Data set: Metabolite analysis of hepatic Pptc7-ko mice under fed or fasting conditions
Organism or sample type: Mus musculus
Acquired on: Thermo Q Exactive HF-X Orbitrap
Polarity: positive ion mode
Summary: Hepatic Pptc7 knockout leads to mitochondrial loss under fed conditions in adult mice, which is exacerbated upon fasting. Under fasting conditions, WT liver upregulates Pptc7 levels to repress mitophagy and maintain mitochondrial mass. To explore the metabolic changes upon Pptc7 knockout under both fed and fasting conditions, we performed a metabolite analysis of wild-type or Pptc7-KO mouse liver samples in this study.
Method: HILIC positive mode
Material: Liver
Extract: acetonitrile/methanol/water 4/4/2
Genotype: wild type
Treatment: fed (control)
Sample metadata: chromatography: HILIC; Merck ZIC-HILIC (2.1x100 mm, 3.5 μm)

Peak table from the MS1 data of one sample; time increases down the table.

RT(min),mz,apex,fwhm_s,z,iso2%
10.03,157.170,2.9e5,28,-,-
10.05,368.094,2.7e6,5,1,9
10.05,169.986,1.1e6,3,-,-
10.05,190.119,9.7e5,4,-,-
10.05,274.274,6.5e5,35,-,-
10.05,305.047,6.3e5,3,-,-
10.05,164.074,2.9e5,6,-,-
10.05,211.012,2.7e5,7,-,-
10.05,274.111,2.7e5,5,-,-
10.05,147.047,2.3e5,5,-,-
10.05,420.015,2.2e5,3,-,-
10.06,85.029,9.1e5,2,-,-
10.06,358.222,8.8e5,4,1,-
10.06,246.022,6.0e5,11,-,-
10.06,307.096,3.8e5,4,-,-
10.07,127.050,1.3e6,3,-,-
10.07,138.058,1.1e6,21,-,-
10.07,102.092,6.5e5,5,-,-
10.08,134.081,2.8e6,4,1,-
10.08,108.012,2.4e6,3,-,-
10.08,212.095,1.5e6,35,1,-
10.08,125.932,5.3e5,9,-,-
10.08,144.066,4.5e5,6,-,-
10.08,147.022,3.9e5,3,-,-
10.08,129.066,2.5e5,6,-,-
10.09,302.087,2.5e6,4,1,-
10.09,365.105,1.2e6,4,-,-
10.09,234.077,9.6e5,3,-,-
10.09,189.031,5.2e5,8,-,-
10.09,539.022,2.3e5,3,-,-
10.10,773.077,2.0e6,7,1,32
10.10,126.369,7.1e5,7,-,-
10.10,163.978,4.3e5,9,-,-
10.10,273.018,3.3e5,7,-,-
10.10,330.010,3.0e5,8,-,-
10.10,150.000,3.0e5,9,-,-
10.10,354.078,2.6e5,4,-,-
10.10,360.150,2.6e5,4,-,-
10.11,398.033,2.4e6,7,-,-
10.11,129.021,5.8e5,6,-,-
10.11,814.103,3.0e5,4,2,-
10.12,523.048,3.1e6,7,1,-
10.12,648.062,6.2e5,6,-,-
10.12,400.029,3.9e5,7,-,-
10.12,270.010,3.8e5,5,-,-
10.12,168.046,3.4e5,6,-,-
10.13,630.074,3.8e5,4,-,-
10.13,938.614,3.5e5,3,-,-
10.13,876.610,3.5e5,3,-,-
10.13,755.091,3.1e5,3,-,-
10.13,130.022,2.3e5,5,-,-
10.13,110.008,2.3e5,4,-,-
10.14,127.019,2.0e6,6,-,-
10.14,518.093,1.3e6,5,-,-
10.14,813.603,9.0e5,3,1,-
10.14,125.676,8.4e5,6,-,-
10.14,204.317,7.1e5,5,-,-
10.14,688.587,5.5e5,5,-,-
10.14,149.038,5.0e5,6,-,-
10.14,250.777,4.1e5,4,-,-
10.14,80.964,3.8e5,5,-,-
10.14,205.316,3.4e5,8,-,-
10.14,768.121,2.9e5,4,-,-
10.15,252.034,4.8e5,4,-,-
10.15,525.044,4.5e5,8,-,-
10.15,505.057,3.8e5,4,-,-
10.15,168.048,2.7e5,3,-,-
10.16,407.239,2.6e5,4,-,-
10.17,204.838,1.1e6,6,-,-
10.17,663.119,9.4e5,3,-,-
10.17,203.412,9.3e5,6,-,-
10.17,788.134,6.2e5,2,-,-
10.17,100.112,2.5e5,12,-,-
10.18,145.050,1.9e6,9,-,-
10.18,413.089,9.8e5,4,-,-
10.18,538.104,4.2e5,3,-,-
10.18,202.644,4.0e5,9,-,-
10.18,205.619,2.8e5,5,-,-
10.19,226.105,2.4e6,4,1,-
10.19,560.086,5.3e5,5,-,-
10.19,388.057,4.0e5,3,-,-
10.19,146.093,3.7e5,4,-,-
10.20,204.840,1.3e6,6,-,-
10.20,203.410,1.3e6,6,-,-
10.20,366.133,5.6e5,3,-,-
10.20,252.054,3.9e5,5,-,-
10.20,266.055,3.2e5,4,-,-
10.20,332.331,2.4e5,13,-,-
10.21,270.064,2.8e6,5,1,-
10.21,148.097,2.0e6,4,-,-
10.21,575.142,2.0e6,4,1,12
10.21,367.150,1.1e6,4,1,-
10.21,596.077,9.6e5,4,-,-
10.21,861.162,5.5e5,4,-,-
10.21,282.100,4.4e5,7,-,-
10.21,182.032,3.4e5,29,-,-
10.21,144.066,3.3e5,4,-,-
10.21,203.969,2.8e5,7,-,-
10.21,326.031,2.7e5,4,-,-
10.21,378.133,2.3e5,3,-,-
